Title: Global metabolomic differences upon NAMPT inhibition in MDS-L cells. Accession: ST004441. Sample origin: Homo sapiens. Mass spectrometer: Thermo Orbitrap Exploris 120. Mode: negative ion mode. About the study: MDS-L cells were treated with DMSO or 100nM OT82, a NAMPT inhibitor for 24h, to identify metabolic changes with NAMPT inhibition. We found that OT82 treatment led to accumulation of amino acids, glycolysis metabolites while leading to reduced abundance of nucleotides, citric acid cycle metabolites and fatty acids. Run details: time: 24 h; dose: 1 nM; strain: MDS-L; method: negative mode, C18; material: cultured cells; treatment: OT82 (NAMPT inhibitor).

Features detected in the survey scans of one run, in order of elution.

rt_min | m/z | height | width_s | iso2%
3.13 | 857.518 | 8.3e4 | 4 | -
3.13 | 680.478 | 6.0e4 | 3 | -
3.13 | 241.996 | 4.4e4 | 6 | -
3.13 | 121.039 | 2.8e4 | 3 | -
3.13 | 366.222 | 6.1e4 | 1 | -
3.13 | 139.007 | 3.7e4 | 2 | -
3.13 | 841.579 | 3.1e4 | 5 | -
3.13 | 213.113 | 2.9e4 | 4 | -
3.14 | 536.406 | 4.0e4 | 4 | -
3.14 | 121.030 | 1.0e5 | 16 | -
3.14 | 121.944 | 4.7e4 | 2 | -
3.14 | 116.964 | 4.1e4 | 4 | -
3.14 | 331.140 | 5.0e4 | 8 | -
3.14 | 459.351 | 3.7e4 | 17 | -
3.14 | 221.801 | 3.3e4 | 5 | -
3.14 | 215.033 | 2.8e4 | 3 | -
3.14 | 247.082 | 2.7e4 | 9 | -
3.14 | 203.074 | 2.6e4 | 4 | -
3.15 | 571.326 | 2.9e4 | 4 | -
3.15 | 114.936 | 1.1e5 | 2 | -
3.15 | 212.911 | 4.1e4 | 7 | -
3.15 | 217.108 | 4.0e4 | 8 | -
3.15 | 249.153 | 3.9e4 | 2 | -
3.15 | 876.506 | 3.9e4 | 3 | -
3.15 | 677.449 | 3.4e4 | 15 | -
3.15 | 156.001 | 2.8e4 | 4 | -
3.15 | 243.160 | 2.7e4 | 4 | -
3.15 | 538.377 | 2.7e4 | 6 | -
3.16 | 199.061 | 4.9e4 | 2 | -
3.16 | 705.572 | 3.2e4 | 4 | -
3.16 | 513.355 | 3.0e4 | 7 | -
3.16 | 177.913 | 2.7e4 | 2 | -
3.16 | 99.926 | 2.9e5 | 2 | -
3.16 | 116.964 | 4.1e4 | 2 | -
3.16 | 321.211 | 4.0e4 | 6 | -
3.16 | 393.277 | 3.9e4 | 2 | -
3.16 | 539.326 | 3.3e4 | 7 | -
3.16 | 181.014 | 2.7e4 | 3 | -
3.17 | 155.002 | 3.6e5 | 19 | -
3.17 | 534.354 | 6.9e4 | 2 | -
3.17 | 98.025 | 4.6e4 | 4 | -
3.17 | 116.946 | 3.7e4 | 13 | -
3.17 | 614.563 | 3.7e4 | 5 | -
3.17 | 417.322 | 5.4e4 | 2 | -
3.17 | 160.912 | 5.1e4 | 10 | -
3.17 | 850.491 | 4.5e4 | 2 | -
3.17 | 211.988 | 4.1e4 | 11 | -
3.17 | 512.290 | 3.9e4 | 7 | -
3.17 | 487.268 | 3.7e4 | 5 | -
3.17 | 227.129 | 3.3e4 | 12 | -
3.18 | 121.944 | 4.0e4 | 1 | -
3.18 | 289.129 | 4.0e4 | 4 | -
3.18 | 793.579 | 3.8e4 | 15 | -
3.18 | 425.306 | 3.0e4 | 2 | -
3.18 | 595.370 | 2.7e4 | 3 | -
3.18 | 211.134 | 2.7e4 | 2 | -
3.18 | 83.025 | 1.5e5 | 1 | -
3.18 | 116.972 | 1.2e5 | 3 | -
3.18 | 136.991 | 4.1e4 | 11 | -
3.18 | 317.124 | 3.5e4 | 5 | -
3.18 | 137.024 | 3.4e4 | 5 | -
3.19 | 513.365 | 3.7e4 | 5 | -
3.19 | 130.957 | 3.6e4 | 2 | -
3.19 | 403.289 | 2.8e4 | 3 | -
3.19 | 313.078 | 4.4e4 | 3 | -
3.19 | 116.909 | 3.2e4 | 6 | -
3.20 | 99.926 | 2.8e5 | 4 | -
3.20 | 307.264 | 9.3e4 | 4 | -
3.20 | 116.905 | 4.3e4 | 9 | -
3.20 | 345.883 | 4.0e4 | 6 | -
3.20 | 145.039 | 3.1e4 | 2 | -
3.20 | 165.041 | 2.9e4 | 2 | -
3.20 | 113.024 | 2.9e4 | 2 | -
3.20 | 114.020 | 4.8e4 | 7 | -
3.20 | 171.030 | 4.0e4 | 5 | -
3.20 | 201.040 | 2.7e4 | 11 | -
3.21 | 128.933 | 4.3e4 | 4 | -
3.21 | 570.331 | 3.2e4 | 7 | -
3.21 | 249.153 | 3.0e4 | 3 | -
3.21 | 73.030 | 3.6e4 | 11 | -
3.21 | 253.217 | 3.4e4 | 8 | -
3.21 | 221.067 | 2.9e4 | 14 | -
3.21 | 155.035 | 2.8e4 | 7 | -
3.21 | 361.278 | 2.7e4 | 1 | -
3.21 | 308.268 | 2.6e4 | 2 | -
3.22 | 478.390 | 8.2e4 | 4 | -
3.22 | 367.270 | 6.0e4 | 1 | -
3.22 | 116.952 | 3.5e4 | 10 | -
3.22 | 760.512 | 3.4e4 | 9 | -
3.22 | 320.190 | 3.1e4 | 12 | -
3.22 | 392.317 | 6.0e4 | 9 | -
3.22 | 171.832 | 4.9e4 | 2 | -
3.22 | 121.039 | 3.4e4 | 5 | -
3.22 | 345.155 | 2.7e4 | 2 | -
3.23 | 269.249 | 4.0e5 | 4 | -
3.23 | 116.913 | 4.7e4 | 7 | -
3.23 | 99.045 | 4.6e4 | 14 | -
3.23 | 865.572 | 4.2e4 | 8 | -
3.23 | 138.890 | 3.2e4 | 5 | -
3.23 | 600.548 | 3.7e4 | 3 | -
3.23 | 886.552 | 3.3e4 | 13 | -
3.24 | 116.972 | 1.2e5 | 3 | -
3.24 | 132.923 | 2.9e4 | 2 | -
3.24 | 163.040 | 4.4e4 | 15 | -
3.24 | 392.317 | 4.3e4 | 3 | -
3.24 | 315.145 | 4.2e4 | 9 | -
3.24 | 289.129 | 3.9e4 | 6 | -
3.24 | 130.957 | 3.1e4 | 7 | -
3.24 | 158.912 | 2.7e4 | 5 | -
3.24 | 146.908 | 2.7e4 | 2 | -
3.25 | 819.595 | 3.8e4 | 11 | -
3.25 | 351.252 | 3.2e4 | 2 | -
3.25 | 114.936 | 1.0e5 | 6 | -
3.25 | 270.252 | 8.6e4 | 4 | -
3.25 | 599.544 | 7.7e4 | 3 | -
3.25 | 143.021 | 3.8e4 | 2 | -
3.25 | 202.970 | 3.4e4 | 4 | -
3.25 | 116.905 | 2.7e4 | 4 | -
3.25 | 655.456 | 2.7e4 | 3 | -
3.25 | 137.024 | 2.6e4 | 2 | -
3.26 | 116.972 | 1.5e5 | 18 | -
3.26 | 594.220 | 3.5e4 | 10 | -
3.26 | 216.096 | 2.7e4 | 2 | -
3.26 | 116.909 | 4.1e4 | 9 | -
3.26 | 162.866 | 3.2e4 | 4 | -
3.26 | 231.051 | 3.1e4 | 11 | -
3.26 | 218.858 | 2.7e4 | 9 | -
3.27 | 116.964 | 3.6e4 | 6 | -
3.27 | 395.293 | 3.1e4 | 5 | -
3.27 | 211.061 | 2.7e4 | 9 | -
3.27 | 116.893 | 3.6e4 | 6 | -
3.27 | 116.963 | 3.5e4 | 8 | -
3.27 | 199.170 | 3.1e4 | 6 | -
3.28 | 145.039 | 3.3e4 | 6 | -
3.28 | 862.553 | 3.2e4 | 1 | -
3.28 | 122.024 | 2.7e4 | 7 | -
3.28 | 395.275 | 4.5e4 | 4 | -
3.28 | 156.997 | 3.8e4 | 7 | -
3.28 | 513.355 | 3.7e4 | 5 | -
3.28 | 403.306 | 4.3e4 | 2 | -
3.28 | 611.329 | 3.3e4 | 14 | -
3.29 | 417.322 | 3.1e5 | 2 | -
3.29 | 119.933 | 8.3e4 | 29 | -
3.29 | 171.832 | 5.0e4 | 6 | -
3.29 | 249.985 | 4.7e4 | 17 | -
3.29 | 196.029 | 4.5e4 | 13 | -
3.29 | 258.845 | 3.2e4 | 4 | -
3.29 | 393.278 | 1.5e5 | 3 | -
3.29 | 202.906 | 3.7e4 | 2 | -
3.29 | 137.987 | 3.6e4 | 6 | -
3.29 | 180.957 | 3.5e4 | 1 | -
3.29 | 397.254 | 3.3e4 | 8 | -
3.29 | 486.273 | 2.7e4 | 5 | -
3.30 | 840.576 | 5.7e4 | 4 | -
3.30 | 579.357 | 4.8e4 | 12 | -
3.30 | 321.211 | 3.5e4 | 10 | -
3.30 | 513.366 | 3.0e4 | 2 | -
3.30 | 654.461 | 2.8e4 | 9 | -
3.30 | 180.034 | 1.2e5 | 22 | -
3.30 | 333.280 | 6.3e4 | 3 | -
3.30 | 135.043 | 4.9e4 | 2 | -
3.30 | 297.280 | 3.9e4 | 5 | -
3.30 | 163.912 | 3.5e4 | 5 | -
3.30 | 299.114 | 3.3e4 | 6 | -
3.30 | 317.161 | 3.3e4 | 4 | -
3.30 | 345.028 | 3.2e4 | 10 | -
3.30 | 96.009 | 3.2e4 | 11 | -
3.30 | 313.175 | 3.0e4 | 2 | -
3.31 | 253.217 | 2.8e4 | 2 | -
3.31 | 174.887 | 1.3e5 | 23 | -
3.31 | 539.326 | 3.4e4 | 7 | -
3.31 | 96.020 | 2.7e4 | 8 | -
3.32 | 128.933 | 3.8e4 | 4 | -
3.32 | 145.087 | 2.8e4 | 3 | -
3.32 | 315.145 | 4.1e4 | 8 | -
3.32 | 392.317 | 4.3e4 | 6 | -
3.32 | 487.268 | 3.8e4 | 8 | -
3.32 | 257.067 | 3.6e4 | 7 | -
3.32 | 306.197 | 3.4e4 | 3 | -
3.32 | 865.572 | 3.1e4 | 4 | -
3.33 | 599.544 | 7.9e4 | 2 | -
3.33 | 536.407 | 4.5e4 | 3 | -
3.33 | 189.077 | 3.6e4 | 11 | -
3.33 | 243.917 | 3.5e4 | 3 | -
3.33 | 705.571 | 3.4e4 | 4 | -
3.33 | 199.851 | 3.1e4 | 7 | -
3.33 | 138.020 | 3.0e4 | 4 | -
3.33 | 655.456 | 3.1e4 | 3 | -
3.34 | 834.524 | 2.6e4 | 3 | -
3.34 | 653.459 | 7.0e4 | 15 | -
3.34 | 302.073 | 4.1e4 | 10 | -
3.34 | 249.078 | 3.4e4 | 5 | -
3.34 | 862.553 | 2.9e4 | 4 | -
3.34 | 97.931 | 2.8e4 | 2 | -
3.35 | 116.905 | 2.8e4 | 2 | -
3.36 | 116.895 | 3.5e4 | 4 | -
3.36 | 531.065 | 4.9e4 | 2 | -
3.36 | 749.532 | 4.1e4 | 12 | -
3.36 | 116.905 | 3.6e4 | 7 | -
3.36 | 876.506 | 3.4e4 | 11 | -
